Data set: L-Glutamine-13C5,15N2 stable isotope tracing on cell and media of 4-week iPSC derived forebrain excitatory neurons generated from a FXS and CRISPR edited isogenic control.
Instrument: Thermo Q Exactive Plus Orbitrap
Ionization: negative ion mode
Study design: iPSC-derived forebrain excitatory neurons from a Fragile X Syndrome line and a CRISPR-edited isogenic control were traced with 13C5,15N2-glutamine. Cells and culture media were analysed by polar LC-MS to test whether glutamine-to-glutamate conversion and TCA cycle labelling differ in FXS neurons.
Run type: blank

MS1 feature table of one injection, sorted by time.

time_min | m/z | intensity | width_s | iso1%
6.60 | 185.117 | 5.6e4 | 52 | -
6.63 | 119.072 | 1.8e5 | 13 | -
6.63 | 154.086 | 8.9e4 | 98 | -
6.63 | 133.065 | 7.3e4 | 93 | -
6.63 | 163.024 | 6.7e4 | 10 | -
6.65 | 466.103 | 2.8e5 | 11 | -
6.65 | 132.065 | 1.4e5 | 11 | -
6.65 | 707.230 | 1.2e5 | 10 | 40
6.65 | 380.093 | 1.0e5 | 10 | -
6.65 | 553.208 | 9.3e4 | 10 | 34
6.65 | 477.126 | 6.7e4 | 14 | -
6.65 | 327.133 | 6.5e4 | 7 | -
6.65 | 484.113 | 5.0e4 | 11 | -
6.65 | 602.201 | 6.1e4 | 17 | 40
6.67 | 472.230 | 1.9e5 | 10 | 26
6.67 | 264.088 | 1.1e5 | 11 | -
6.67 | 222.097 | 1.1e5 | 22 | -
6.67 | 168.033 | 1.0e5 | 16 | -
6.67 | 103.998 | 9.9e4 | 100 | -
6.67 | 203.051 | 8.9e4 | 20 | -
6.67 | 220.046 | 6.7e4 | 16 | -
6.67 | 96.968 | 6.0e4 | 6 | -
6.67 | 456.131 | 5.1e4 | 9 | 26
6.68 | 563.229 | 2.6e5 | 12 | 26
6.68 | 294.099 | 2.1e5 | 11 | -
6.68 | 335.100 | 1.8e5 | 13 | 12
6.68 | 324.109 | 1.2e5 | 11 | -
6.68 | 342.098 | 8.5e4 | 13 | -
6.68 | 446.093 | 6.6e4 | 11 | 18
6.68 | 342.102 | 6.6e4 | 12 | -
6.68 | 563.209 | 5.7e4 | 13 | -
6.68 | 654.296 | 5.6e4 | 14 | 46
6.68 | 668.312 | 5.1e4 | 14 | 43
6.70 | 378.096 | 2.6e5 | 12 | 17
6.70 | 208.993 | 2.6e5 | 13 | -
6.70 | 282.099 | 2.3e5 | 13 | 18
6.70 | 561.150 | 9.8e4 | 10 | 30
6.70 | 524.071 | 8.6e4 | 14 | 24
6.70 | 262.039 | 7.8e4 | 14 | -
6.70 | 207.996 | 6.7e4 | 11 | -
6.70 | 147.029 | 5.6e4 | 17 | -
6.70 | 185.027 | 5.3e4 | 10 | -
6.70 | 110.975 | 5.2e4 | 42 | -
6.70 | 342.137 | 5.0e4 | 11 | -
6.72 | 163.039 | 5.5e5 | 14 | -
6.72 | 119.049 | 4.2e5 | 14 | -
6.72 | 286.971 | 1.5e5 | 11 | -
6.72 | 224.094 | 1.2e5 | 15 | -
6.72 | 523.194 | 1.0e5 | 10 | 29
6.72 | 389.143 | 9.7e4 | 11 | -
6.72 | 748.232 | 9.3e4 | 10 | -
6.72 | 202.108 | 8.3e4 | 16 | -
6.72 | 377.136 | 7.5e4 | 10 | -
6.72 | 138.019 | 5.4e4 | 46 | -
6.74 | 391.155 | 5.2e5 | 14 | -
6.74 | 586.180 | 3.1e5 | 11 | 37
6.74 | 361.141 | 2.8e5 | 9 | 35
6.74 | 440.148 | 2.5e5 | 17 | 24
6.74 | 79.956 | 2.3e5 | 7 | -
6.74 | 226.039 | 2.0e5 | 11 | -
6.74 | 181.063 | 1.9e5 | 13 | -
6.74 | 564.184 | 1.6e5 | 9 | 41
6.74 | 102.055 | 1.5e5 | 96 | -
6.74 | 150.055 | 1.3e5 | 14 | -
6.74 | 109.028 | 1.2e5 | 13 | -
6.74 | 329.029 | 1.1e5 | 13 | -
6.74 | 135.970 | 9.6e4 | 95 | -
6.74 | 142.981 | 9.0e4 | 45 | -
6.74 | 304.981 | 8.8e4 | 13 | -
6.74 | 212.056 | 8.7e4 | 11 | -
6.74 | 362.018 | 5.6e4 | 11 | -
6.75 | 522.183 | 1.6e5 | 10 | -
6.75 | 602.154 | 6.3e4 | 10 | -
6.77 | 186.086 | 4.9e5 | 13 | -
6.77 | 596.214 | 2.6e5 | 17 | -
6.77 | 160.061 | 1.7e5 | 14 | -
6.77 | 440.178 | 1.6e5 | 10 | 22
6.77 | 292.141 | 1.5e5 | 19 | -
6.77 | 360.130 | 1.4e5 | 20 | -
6.77 | 265.044 | 1.3e5 | 16 | -
6.77 | 421.079 | 1.0e5 | 17 | -
6.77 | 107.049 | 1.0e5 | 36 | -
6.77 | 594.211 | 9.6e4 | 12 | 33
6.77 | 236.105 | 8.1e4 | 62 | -
6.77 | 312.172 | 7.5e4 | 23 | -
6.77 | 423.158 | 7.1e4 | 11 | -
6.77 | 164.042 | 6.8e4 | 9 | -
6.77 | 413.999 | 6.3e4 | 14 | -
6.77 | 336.899 | 1.0e5 | 14 | 31
6.79 | 170.996 | 5.2e5 | 19 | -
6.79 | 405.104 | 2.5e5 | 16 | 25
6.79 | 180.072 | 2.5e5 | 16 | -
6.79 | 74.023 | 2.5e5 | 102 | -
6.79 | 134.060 | 2.0e5 | 29 | -
6.79 | 111.055 | 2.0e5 | 68 | -
6.79 | 180.076 | 1.4e5 | 6 | -
6.79 | 134.071 | 1.2e5 | 19 | -
6.79 | 123.044 | 1.2e5 | 89 | -
6.79 | 432.009 | 1.1e5 | 13 | -
6.79 | 96.008 | 1.1e5 | 22 | -
6.79 | 139.006 | 1.1e5 | 22 | -
6.79 | 659.200 | 9.8e4 | 9 | -
6.79 | 136.990 | 8.8e4 | 76 | -
6.79 | 162.055 | 8.4e4 | 47 | -
6.79 | 392.158 | 8.1e4 | 14 | -
6.79 | 141.018 | 6.6e4 | 11 | -
6.79 | 394.067 | 6.1e4 | 17 | -
6.79 | 72.008 | 5.9e4 | 85 | -
6.79 | 153.030 | 5.6e4 | 14 | -
6.79 | 434.160 | 5.5e4 | 10 | -
6.79 | 135.066 | 5.4e4 | 11 | -
6.79 | 380.029 | 5.3e4 | 9 | -
6.79 | 195.050 | 5.2e4 | 16 | -
6.82 | 106.980 | 5.4e5 | 20 | -
6.82 | 194.083 | 4.0e5 | 14 | -
6.82 | 131.035 | 3.4e5 | 10 | -
6.82 | 154.061 | 1.4e5 | 19 | -
6.82 | 216.089 | 1.1e5 | 39 | -
6.82 | 406.903 | 1.1e5 | 23 | -
6.82 | 135.011 | 9.6e4 | 52 | -
6.82 | 138.030 | 9.3e4 | 9 | -
6.82 | 119.060 | 8.2e4 | 33 | -
6.82 | 208.934 | 7.5e4 | 20 | -
6.82 | 597.215 | 7.2e4 | 14 | 23
6.82 | 341.109 | 6.8e4 | 33 | -
6.82 | 188.057 | 5.5e4 | 10 | -
6.82 | 140.045 | 5.4e4 | 7 | -
6.82 | 218.104 | 5.0e4 | 13 | -
6.82 | 456.143 | 3.6e5 | 10 | 23
6.84 | 214.072 | 2.9e5 | 14 | -
6.84 | 180.059 | 1.3e5 | 7 | -
6.84 | 218.022 | 8.3e4 | 23 | -
6.84 | 115.050 | 7.3e4 | 95 | -
6.84 | 236.093 | 6.7e4 | 14 | -
6.84 | 84.044 | 5.8e4 | 37 | -
6.84 | 212.094 | 5.3e4 | 9 | -
6.84 | 507.180 | 5.0e4 | 7 | -
6.84 | 82.945 | 5.0e4 | 9 | -
6.86 | 235.076 | 1.3e5 | 10 | -
6.86 | 312.110 | 1.2e5 | 12 | -
6.86 | 275.068 | 7.2e4 | 10 | -
6.86 | 109.076 | 6.0e4 | 7 | -
6.86 | 113.060 | 5.0e4 | 22 | -
6.87 | 497.173 | 1.5e5 | 3 | -
6.87 | 491.186 | 1.1e5 | 7 | 13
6.87 | 492.204 | 7.5e4 | 22 | -
6.87 | 579.208 | 7.5e4 | 19 | -
6.89 | 242.041 | 1.4e5 | 12 | -
6.89 | 127.003 | 1.0e5 | 22 | -
6.89 | 170.993 | 6.9e4 | 17 | -
6.89 | 203.082 | 5.8e4 | 24 | -
6.89 | 618.196 | 7.5e4 | 15 | 23
6.89 | 308.013 | 5.9e4 | 7 | -
6.91 | 567.159 | 9.0e4 | 9 | 27
6.91 | 136.076 | 6.7e4 | 39 | -
6.91 | 127.039 | 5.8e4 | 29 | -
6.94 | 131.035 | 4.5e5 | 6 | -
6.94 | 162.066 | 2.2e5 | 7 | -
6.94 | 138.066 | 1.8e5 | 7 | -
6.94 | 114.018 | 1.6e5 | 20 | -
6.94 | 151.050 | 8.9e4 | 39 | -
6.94 | 158.046 | 8.9e4 | 7 | -
6.94 | 120.019 | 8.6e4 | 6 | -
6.94 | 156.056 | 7.0e4 | 19 | -
6.94 | 89.013 | 6.8e4 | 7 | -
6.94 | 141.066 | 5.9e4 | 24 | -
6.94 | 140.045 | 5.7e4 | 6 | -
6.94 | 137.986 | 5.6e4 | 10 | -
6.94 | 292.104 | 5.1e4 | 12 | -
6.96 | 198.078 | 2.0e5 | 7 | -
6.96 | 172.062 | 1.9e5 | 7 | -
6.96 | 108.019 | 1.8e5 | 7 | -
6.96 | 516.085 | 1.5e5 | 11 | 25
6.96 | 135.055 | 1.3e5 | 69 | -
6.96 | 116.024 | 1.0e5 | 7 | -
6.96 | 225.089 | 1.0e5 | 4 | -
6.96 | 183.067 | 9.5e4 | 7 | -
6.96 | 174.077 | 8.0e4 | 19 | -
6.96 | 146.054 | 7.9e4 | 6 | -
6.96 | 158.071 | 7.8e4 | 7 | -
6.96 | 191.093 | 7.1e4 | 6 | -
6.96 | 139.014 | 7.0e4 | 13 | -
6.96 | 240.089 | 7.0e4 | 11 | -
6.96 | 142.040 | 6.7e4 | 6 | -
6.96 | 174.067 | 6.2e4 | 13 | -
6.96 | 146.060 | 5.3e4 | 17 | -
6.96 | 199.061 | 5.3e4 | 13 | -
6.96 | 215.093 | 5.3e4 | 12 | -
6.96 | 171.040 | 5.2e4 | 7 | -
6.96 | 484.113 | 5.3e4 | 10 | -
6.98 | 160.076 | 5.4e5 | 12 | 11
6.98 | 202.087 | 5.0e5 | 12 | 10
6.98 | 466.103 | 3.7e5 | 10 | 23
6.98 | 707.230 | 2.2e5 | 9 | 37
6.98 | 280.119 | 2.2e5 | 11 | 19
6.98 | 165.055 | 1.1e5 | 12 | -
6.98 | 386.084 | 1.1e5 | 12 | 12
6.98 | 553.208 | 9.7e4 | 10 | 27
6.98 | 184.076 | 6.2e4 | 12 | -
6.98 | 380.076 | 5.2e4 | 10 | -
6.98 | 533.199 | 5.1e4 | 7 | 26
6.99 | 530.169 | 1.2e5 | 8 | 33
6.99 | 244.059 | 9.0e4 | 12 | -
6.99 | 563.210 | 6.4e4 | 10 | 36
6.99 | 693.233 | 5.6e4 | 9 | 29
7.01 | 364.102 | 5.2e5 | 13 | 18
7.01 | 120.065 | 2.6e5 | 17 | -
7.01 | 91.039 | 1.6e5 | 103 | -
7.01 | 146.045 | 1.5e5 | 17 | -
7.01 | 190.087 | 1.2e5 | 13 | -
7.01 | 144.044 | 5.1e4 | 22 | -
7.01 | 146.081 | 5.0e4 | 14 | -
7.01 | 478.157 | 3.2e5 | 8 | 20
7.01 | 503.225 | 1.2e5 | 10 | 28
7.01 | 597.233 | 1.2e5 | 8 | 22
7.01 | 345.128 | 5.0e4 | 12 | -
7.03 | 118.050 | 2.1e5 | 16 | -
7.03 | 158.060 | 1.3e5 | 37 | -
7.03 | 222.098 | 1.3e5 | 12 | -
7.03 | 99.044 | 8.1e4 | 96 | -
7.06 | 152.072 | 4.5e5 | 12 | -
7.06 | 224.094 | 9.1e4 | 14 | -
7.06 | 242.052 | 6.8e4 | 9 | -
7.06 | 159.040 | 6.8e4 | 9 | -
7.06 | 165.018 | 6.3e4 | 24 | -
7.06 | 236.060 | 7.4e4 | 10 | -
7.08 | 236.077 | 2.6e5 | 7 | 11
7.08 | 367.105 | 2.1e5 | 9 | -
7.08 | 361.007 | 1.2e5 | 12 | -
7.08 | 283.030 | 1.0e5 | 13 | -
7.08 | 417.155 | 8.5e4 | 7 | -
7.08 | 206.070 | 7.9e4 | 12 | -
7.08 | 94.982 | 5.4e4 | 9 | -
7.08 | 207.051 | 5.1e4 | 20 | -
7.08 | 366.109 | 6.7e4 | 9 | -
7.10 | 74.992 | 9.9e4 | 57 | -
7.10 | 97.028 | 9.7e4 | 99 | -
7.10 | 162.959 | 6.8e4 | 10 | -
7.10 | 133.013 | 6.7e4 | 13 | -
7.13 | 344.102 | 1.9e5 | 6 | 12
7.13 | 338.004 | 1.8e5 | 7 | 5
7.13 | 167.020 | 1.1e5 | 10 | -
7.13 | 90.970 | 1.0e5 | 83 | -
7.13 | 96.984 | 7.1e4 | 93 | -
7.13 | 259.073 | 6.6e4 | 22 | -
7.13 | 220.007 | 6.6e4 | 10 | -
7.13 | 93.000 | 5.1e4 | 29 | -
7.15 | 131.035 | 3.7e5 | 12 | -
7.15 | 103.002 | 2.4e5 | 20 | -
7.15 | 258.982 | 1.5e5 | 9 | -
7.15 | 260.980 | 1.4e5 | 9 | -
7.15 | 351.067 | 1.3e5 | 6 | -
7.15 | 203.093 | 1.0e5 | 6 | -
7.15 | 212.094 | 9.7e4 | 10 | -
7.15 | 133.059 | 8.9e4 | 12 | -
7.15 | 204.031 | 7.9e4 | 9 | -
7.15 | 162.078 | 7.3e4 | 9 | -
7.15 | 174.066 | 7.0e4 | 9 | -
7.15 | 135.066 | 7.0e4 | 9 | -
7.15 | 159.030 | 6.2e4 | 13 | -
7.15 | 199.062 | 5.3e4 | 6 | -
7.18 | 80.915 | 5.5e5 | 13 | -
7.18 | 78.917 | 4.8e5 | 13 | -
7.18 | 221.997 | 1.9e5 | 7 | -
7.18 | 322.058 | 1.3e5 | 6 | 28
7.18 | 186.020 | 1.2e5 | 9 | -
7.18 | 252.884 | 8.0e4 | 11 | -
7.18 | 223.994 | 7.3e4 | 6 | -
7.18 | 157.011 | 6.4e4 | 6 | -
7.18 | 254.882 | 6.1e4 | 11 | -
7.18 | 94.976 | 5.7e4 | 27 | -
7.18 | 137.023 | 5.2e4 | 14 | -
7.18 | 251.071 | 5.1e4 | 10 | -
7.20 | 135.021 | 2.1e5 | 10 | -
7.20 | 257.819 | 1.2e5 | 5 | -
7.20 | 255.822 | 1.1e5 | 5 | -
7.20 | 166.034 | 1.0e5 | 13 | -
7.20 | 117.054 | 7.0e4 | 85 | -
7.20 | 395.111 | 5.7e4 | 9 | -
7.20 | 140.034 | 5.4e4 | 9 | -
7.22 | 322.083 | 3.7e5 | 9 | -
7.22 | 236.938 | 8.6e4 | 6 | -
7.22 | 315.094 | 6.6e4 | 12 | -
7.22 | 216.954 | 5.2e4 | 6 | -
7.23 | 238.936 | 8.2e4 | 6 | -
7.25 | 134.035 | 5.3e5 | 13 | -
7.25 | 82.028 | 5.2e5 | 14 | -
7.25 | 133.051 | 5.1e5 | 14 | -
7.25 | 122.035 | 4.8e5 | 16 | -
7.25 | 136.050 | 4.8e5 | 19 | -
7.25 | 105.045 | 4.8e5 | 17 | -
7.25 | 192.988 | 4.7e5 | 9 | -
7.25 | 163.062 | 4.6e5 | 13 | -
7.25 | 150.066 | 4.2e5 | 14 | -
7.25 | 186.078 | 4.1e5 | 7 | -
7.25 | 107.024 | 3.7e5 | 7 | -
7.25 | 175.062 | 3.6e5 | 13 | -
7.25 | 90.008 | 3.5e5 | 17 | -
7.25 | 147.067 | 3.4e5 | 7 | -
7.25 | 313.024 | 3.3e5 | 6 | 6
7.25 | 189.077 | 3.3e5 | 13 | -
7.25 | 110.035 | 3.1e5 | 13 | -
7.25 | 93.008 | 2.8e5 | 7 | -
7.25 | 108.019 | 2.4e5 | 13 | -
7.25 | 187.062 | 2.2e5 | 14 | -
7.25 | 146.071 | 2.2e5 | 17 | -
7.25 | 177.077 | 2.2e5 | 16 | -
7.25 | 160.051 | 2.2e5 | 13 | -
7.25 | 135.018 | 2.1e5 | 17 | -
7.25 | 144.056 | 2.0e5 | 17 | -
7.25 | 173.046 | 2.0e5 | 17 | -
7.25 | 146.035 | 1.9e5 | 13 | -
7.25 | 213.089 | 1.9e5 | 10 | -
7.25 | 210.078 | 1.7e5 | 7 | -
7.25 | 184.062 | 1.7e5 | 17 | -
7.25 | 173.082 | 1.7e5 | 19 | -
7.25 | 119.024 | 1.6e5 | 16 | -
7.25 | 116.024 | 1.6e5 | 6 | -
7.25 | 96.055 | 1.5e5 | 11 | -
7.25 | 138.030 | 1.5e5 | 11 | -
7.25 | 161.082 | 1.4e5 | 7 | -
7.25 | 133.040 | 1.4e5 | 7 | -
7.25 | 108.055 | 1.3e5 | 16 | -
7.25 | 139.050 | 1.3e5 | 19 | -
7.25 | 185.082 | 1.3e5 | 69 | -
7.25 | 228.089 | 1.3e5 | 4 | -
7.25 | 193.071 | 1.2e5 | 89 | -
7.25 | 165.077 | 1.2e5 | 11 | -
7.25 | 123.019 | 1.2e5 | 13 | -
7.25 | 178.061 | 1.1e5 | 7 | -
7.25 | 160.062 | 1.0e5 | 11 | -
7.25 | 188.057 | 1.0e5 | 14 | -
7.25 | 230.104 | 1.0e5 | 4 | -
7.25 | 239.105 | 9.8e4 | 4 | -
7.25 | 191.093 | 9.2e4 | 13 | -
7.25 | 201.801 | 8.6e4 | 13 | -
7.25 | 137.046 | 8.5e4 | 6 | -
7.25 | 255.100 | 7.7e4 | 4 | -
7.25 | 391.001 | 7.1e4 | 7 | -
7.25 | 213.078 | 7.1e4 | 13 | -
7.25 | 226.073 | 6.7e4 | 4 | -
7.25 | 229.084 | 6.5e4 | 4 | -
7.25 | 151.061 | 6.2e4 | 6 | -
7.25 | 241.084 | 5.9e4 | 10 | -
7.25 | 111.008 | 5.1e4 | 34 | -
7.27 | 130.040 | 5.2e5 | 19 | -
7.27 | 159.067 | 4.9e5 | 7 | -
7.27 | 271.067 | 3.2e5 | 9 | -
7.27 | 411.106 | 1.7e5 | 6 | -
7.27 | 111.019 | 1.6e5 | 17 | -
7.27 | 216.089 | 1.5e5 | 16 | -
7.27 | 164.045 | 1.5e5 | 7 | -
7.27 | 194.985 | 1.4e5 | 10 | -
7.27 | 309.064 | 1.4e5 | 7 | 7
7.27 | 150.030 | 1.4e5 | 6 | -
7.27 | 201.077 | 1.2e5 | 20 | -
7.27 | 167.835 | 1.2e5 | 19 | -
7.27 | 166.061 | 1.1e5 | 20 | -
7.27 | 103.039 | 1.1e5 | 100 | -
7.27 | 354.995 | 9.1e4 | 9 | -
7.27 | 142.040 | 7.7e4 | 14 | -
7.27 | 214.956 | 7.6e4 | 6 | -
7.27 | 308.996 | 7.5e4 | 10 | -
7.27 | 140.045 | 7.2e4 | 13 | -
7.27 | 100.003 | 6.3e4 | 16 | -
7.28 | 356.993 | 9.8e4 | 9 | -
7.30 | 169.833 | 1.6e5 | 17 | -
7.30 | 333.995 | 1.0e5 | 9 | -
7.30 | 362.046 | 1.0e5 | 6 | -
7.30 | 168.835 | 9.2e4 | 11 | -
7.30 | 171.831 | 8.8e4 | 10 | -
7.30 | 507.180 | 8.8e4 | 9 | 18
7.30 | 426.143 | 8.0e4 | 10 | -
7.30 | 307.048 | 7.8e4 | 7 | -
7.30 | 90.026 | 6.8e4 | 20 | -
7.30 | 327.019 | 6.5e4 | 7 | -
7.30 | 357.030 | 6.1e4 | 4 | -
7.30 | 230.067 | 5.3e4 | 16 | -
7.30 | 202.035 | 5.1e4 | 23 | -
7.30 | 334.992 | 3.4e5 | 11 | 11
7.30 | 322.095 | 2.4e5 | 7 | 14
7.30 | 462.129 | 8.1e4 | 7 | 47
7.30 | 382.030 | 5.2e4 | 4 | -
7.32 | 191.056 | 3.2e5 | 20 | -
7.32 | 194.996 | 2.7e5 | 9 | -
7.32 | 383.027 | 1.5e5 | 4 | -
7.32 | 580.186 | 1.3e5 | 7 | 31
7.32 | 208.052 | 1.2e5 | 11 | -
7.32 | 151.039 | 8.9e4 | 37 | -
7.32 | 364.044 | 8.8e4 | 9 | -
7.32 | 172.829 | 6.9e4 | 6 | -
7.32 | 371.000 | 6.8e4 | 9 | -
7.32 | 262.039 | 6.8e4 | 7 | -
7.32 | 442.009 | 6.7e4 | 12 | -
7.32 | 298.886 | 6.5e4 | 4 | -
7.32 | 267.019 | 6.5e4 | 9 | -
7.32 | 602.168 | 6.4e4 | 7 | -
7.32 | 243.100 | 5.9e4 | 19 | -
7.32 | 259.094 | 5.2e4 | 4 | -
7.32 | 428.959 | 5.0e4 | 10 | -
